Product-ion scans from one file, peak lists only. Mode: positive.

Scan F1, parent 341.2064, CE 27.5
55.0186 / 3,
55.0550 / 1,
57.0708 / 1,
67.0549 / 2,
69.0706 / 1,
71.0865 / 1,
79.0548 / 1,
81.0706 / 2,
91.0549 / 2,
93.0704 / 2,
95.0858 / 2,
105.0707 / 1,
107.0861 / 1,
109.1016 / 1,
119.0862 / 1,
121.1014 / 1,
125.0963 / 3,
133.1007 / 1,
145.1010 / 1,
262.1375 / 1,
275.1992 / 1,
293.2124 / 1,
341.2061 / 100

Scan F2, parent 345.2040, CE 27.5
55.0552 / 1,
57.0708 / 1,
58.0659 / 1,
60.0451 / 1,
67.0550 / 2,
69.0705 / 1,
70.0660 / 2,
79.0549 / 1,
81.0706 / 2,
83.0860 / 1,
88.0764 / 8,
90.9744 / 1,
93.0705 / 1,
95.0861 / 2,
104.9928 / 23,
105.0705 / 1,
106.0871 / 1,
107.0491 / 1,
107.0858 / 1,
113.0003 / 1,
119.0861 / 1,
121.1010 / 1,
131.0851 / 1,
135.1180 / 1,
169.0257 / 1,
262.9813 / 17,
280.0145 / 1,
284.2669 / 1,
284.2955 / 1,
298.3091 / 1,
327.1957 / 1,
329.1221 / 1,
345.2036 / 100

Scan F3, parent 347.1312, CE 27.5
84.0813 / 1,
98.1183 / 1,
98.9760 / 1,
107.0497 / 1,
112.9712 / 1,
126.0555 / 1,
129.1017 / 1,
185.0785 / 1,
326.7011 / 1,
347.1310 / 100

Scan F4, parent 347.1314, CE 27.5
55.0549 / 1,
85.0288 / 1,
86.0969 / 1,
97.0288 / 1,
107.0494 / 1,
151.0753 / 1,
185.0786 / 1,
287.1105 / 1,
301.1253 / 2,
347.1310 / 100

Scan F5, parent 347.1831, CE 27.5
67.0551 / 1,
93.0707 / 1,
109.1019 / 1,
143.8606 / 1,
173.1175 / 1,
214.9788 / 1,
229.0757 / 2,
247.0861 / 1,
324.8798 / 1,
329.1721 / 1,
338.3800 / 1,
342.8147 / 1,
347.1836 / 100

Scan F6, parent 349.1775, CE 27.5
56.9655 / 20,
81.0712 / 13,
91.0548 / 17,
93.0701 / 16,
109.0645 / 18,
121.1018 / 15,
123.0809 / 18,
148.0664 / 13,
179.1432 / 49,
217.0663 / 17,
272.0649 / 14,
275.0706 / 39,
349.1772 / 100

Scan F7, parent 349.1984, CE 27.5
57.0344 / 1,
67.0551 / 1,
81.0702 / 1,
91.0545 / 1,
131.0849 / 1,
189.0696 / 1,
219.1745 / 1,
247.0757 / 1,
275.0703 / 1,
319.0602 / 1,
349.1982 / 100

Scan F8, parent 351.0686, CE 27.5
94.9302 / 3,
118.0866 / 4,
156.0422 / 26,
178.2290 / 2,
205.1392 / 2,
251.0194 / 7,
325.1318 / 3,
326.2206 / 2,
351.0686 / 100

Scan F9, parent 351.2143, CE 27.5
275.2030 / 1,
292.2277 / 1,
351.2140 / 100

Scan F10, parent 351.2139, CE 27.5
69.2318 / 2,
69.2358 / 1,
141.9012 / 1,
348.6551 / 1,
351.2141 / 100

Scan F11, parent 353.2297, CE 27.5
51.9765 / 1,
55.9946 / 1,
74.0287 / 1,
275.7451 / 1,
281.1337 / 1,
301.0204 / 1,
334.2384 / 1,
353.2296 / 100

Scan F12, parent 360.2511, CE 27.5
67.0551 / 1,
79.0549 / 1,
81.0706 / 1,
91.0546 / 1,
93.0707 / 1,
95.0861 / 1,
105.0705 / 1,
107.0858 / 1,
109.1013 / 1,
119.0857 / 1,
121.1021 / 1,
122.0603 / 1,
126.0544 / 1,
133.1015 / 1,
140.0709 / 1,
302.2119 / 1,
303.0648 / 1,
342.2429 / 1,
360.2511 / 100

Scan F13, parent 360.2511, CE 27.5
67.0551 / 1,
79.0549 / 1,
81.0706 / 1,
91.0546 / 1,
93.0707 / 1,
95.0861 / 1,
105.0705 / 1,
107.0858 / 1,
109.1013 / 1,
119.0857 / 1,
121.1021 / 1,
122.0603 / 1,
126.0544 / 1,
133.1015 / 1,
140.0709 / 1,
302.2119 / 1,
303.0648 / 1,
342.2429 / 1,
360.2511 / 100

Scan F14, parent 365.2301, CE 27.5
69.9744 / 1,
81.0704 / 1,
107.0861 / 1,
149.0235 / 1,
195.0991 / 1,
205.0836 / 1,
239.1267 / 1,
263.0699 / 1,
291.0639 / 1,
291.1027 / 1,
292.0625 / 1,
305.0707 / 1,
320.0580 / 1,
321.1126 / 1,
334.0834 / 1,
335.0896 / 1,
347.2200 / 1,
365.2298 / 100

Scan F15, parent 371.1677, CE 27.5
125.0710 / 1,
133.1015 / 1,
353.2064 / 3,
371.1676 / 100

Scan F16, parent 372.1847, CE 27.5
56.9657 / 7,
110.9757 / 2,
128.9861 / 3,
185.0486 / 4,
199.0643 / 6,
203.0594 / 4,
217.0746 / 5,
237.0433 / 4,
267.0907 / 2,
280.0982 / 4,
331.1575 / 27,
349.1686 / 100,
350.1719 / 7,
367.1791 / 3,
372.1840 / 12

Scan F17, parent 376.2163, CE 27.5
56.9657 / 18,
97.9680 / 3,
110.9756 / 7,
128.9861 / 8,
146.9966 / 4,
317.1786 / 31,
318.1830 / 3,
333.1733 / 2,
335.1893 / 100,
336.1924 / 7,
353.1999 / 24,
358.2053 / 13,
376.2155 / 4

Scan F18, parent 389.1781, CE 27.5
86.0970 / 1,
227.1255 / 1,
389.1779 / 100

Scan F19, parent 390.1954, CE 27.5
56.9657 / 35,
79.0550 / 11,
91.0547 / 4,
98.9759 / 4,
110.9756 / 9,
128.9861 / 11,
133.1014 / 5,
146.9964 / 7,
151.0751 / 3,
171.0335 / 5,
173.0488 / 4,
185.0481 / 4,
189.0428 / 3,
197.0494 / 3,
199.0645 / 10,
203.0588 / 4,
205.0754 / 4,
213.0792 / 3,
217.0741 / 7,
223.0284 / 3,
243.0906 / 17,
255.0904 / 4,
261.1010 / 10,
279.0905 / 5,
280.0985 / 7,
297.1005 / 3,
298.1091 / 4,
331.1581 / 77,
332.1607 / 5,
349.1688 / 100,
350.1718 / 9,
355.1847 / 3,
367.1797 / 33,
368.1823 / 4,
372.1858 / 12,
390.1953 / 5

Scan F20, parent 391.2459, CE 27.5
80.9486 / 1,
149.0235 / 1,
333.1731 / 1,
373.1215 / 1,
391.2456 / 100

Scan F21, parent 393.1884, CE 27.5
67.0550 / 1,
120.0805 / 1,
231.1138 / 1,
393.1881 / 100

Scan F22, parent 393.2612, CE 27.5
67.0551 / 1,
79.0548 / 1,
81.0704 / 1,
93.0702 / 1,
109.1013 / 1,
119.0856 / 1,
131.0853 / 1,
133.1011 / 1,
357.2419 / 1,
375.2532 / 1,
393.2609 / 100

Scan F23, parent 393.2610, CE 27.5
56.9657 / 1,
69.9673 / 1,
315.1601 / 2,
333.1725 / 3,
352.1915 / 1,
356.1910 / 1,
375.1200 / 1,
376.2838 / 2,
393.2606 / 100

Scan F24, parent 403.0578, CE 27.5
62.2156 / 91,
64.7390 / 97,
195.6493 / 100,
321.7603 / 94,
338.9959 / 90

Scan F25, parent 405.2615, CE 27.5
55.0186 / 2,
55.0551 / 5,
57.0344 / 5,
57.0706 / 2,
67.0549 / 4,
69.0706 / 9,
70.0659 / 14,
79.0548 / 3,
81.0706 / 6,
83.0863 / 5,
93.0705 / 4,
95.0861 / 4,
97.1017 / 5,
107.0860 / 3,
113.0002 / 100,
115.0870 / 19,
121.1013 / 5,
135.1169 / 2,
169.0261 / 92,
223.1313 / 5,
237.2211 / 4,
307.1877 / 5,
387.2207 / 3,
405.2614 / 90

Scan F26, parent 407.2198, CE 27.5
55.0549 / 30,
67.0549 / 36,
81.0704 / 75,
91.0547 / 50,
93.0704 / 43,
95.0859 / 41,
105.0705 / 56,
113.0004 / 29,
145.1007 / 31,
151.0755 / 75,
154.0688 / 55,
169.0260 / 52,
182.0636 / 100,
217.2393 / 27,
306.1505 / 28,
339.1914 / 40

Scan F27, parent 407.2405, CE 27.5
56.9656 / 1,
57.0706 / 1,
67.0550 / 1,
70.0659 / 2,
79.0549 / 1,
81.0706 / 1,
88.0764 / 1,
91.0549 / 1,
93.0705 / 1,
105.0703 / 1,
132.1020 / 1,
146.1176 / 1,
151.0755 / 1,
256.2634 / 1,
257.2679 / 1,
269.1363 / 1,
300.2902 / 1,
301.2922 / 1,
309.1673 / 1,
331.1583 / 1,
345.3195 / 1,
349.1678 / 2,
371.1511 / 1,
389.1164 / 1,
407.2404 / 100

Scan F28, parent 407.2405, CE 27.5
67.0550 / 1,
69.0709 / 1,
81.0706 / 1,
95.0861 / 1,
105.0704 / 1,
107.0863 / 1,
121.1016 / 1,
151.0758 / 1,
251.1424 / 1,
283.7185 / 1,
333.2406 / 1,
371.1509 / 2,
407.2404 / 100

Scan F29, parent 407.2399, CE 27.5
67.0549 / 1,
69.0707 / 2,
70.0660 / 1,
84.0812 / 1,
95.0859 / 1,
151.0754 / 2,
161.0996 / 2,
176.1434 / 2,
233.1199 / 1,
252.8979 / 1,
267.0648 / 2,
284.1847 / 1,
295.1495 / 1,
300.2894 / 1,
301.2925 / 1,
309.1664 / 2,
316.1721 / 1,
343.4081 / 1,
365.1016 / 2,
407.2400 / 100

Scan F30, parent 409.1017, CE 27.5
56.9656 / 37,
98.9758 / 100,
110.9756 / 13,
115.0067 / 11,
116.9862 / 50,
128.9859 / 16,
134.9964 / 22,
141.0226 / 15,
145.0286 / 9,
152.9857 / 11,
158.9964 / 14,
159.0329 / 51,
170.9967 / 15,
175.0275 / 13,
177.0078 / 13,
177.0429 / 69,
189.0072 / 11,
195.0542 / 7,
197.0335 / 9,
201.0432 / 63,
203.0225 / 20,
213.0436 / 11,
219.0183 / 26,
219.0535 / 44,
221.0330 / 60,
231.0538 / 17,
233.0270 / 15,
237.0278 / 25,
247.0488 / 38,
261.0647 / 34,
265.0591 / 19,
273.0636 / 10,
279.0394 / 15,
291.0746 / 16,
305.0540 / 19,
323.0648 / 38

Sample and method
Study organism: Rostellularia procumbens
Instrument: Q Exactive
Data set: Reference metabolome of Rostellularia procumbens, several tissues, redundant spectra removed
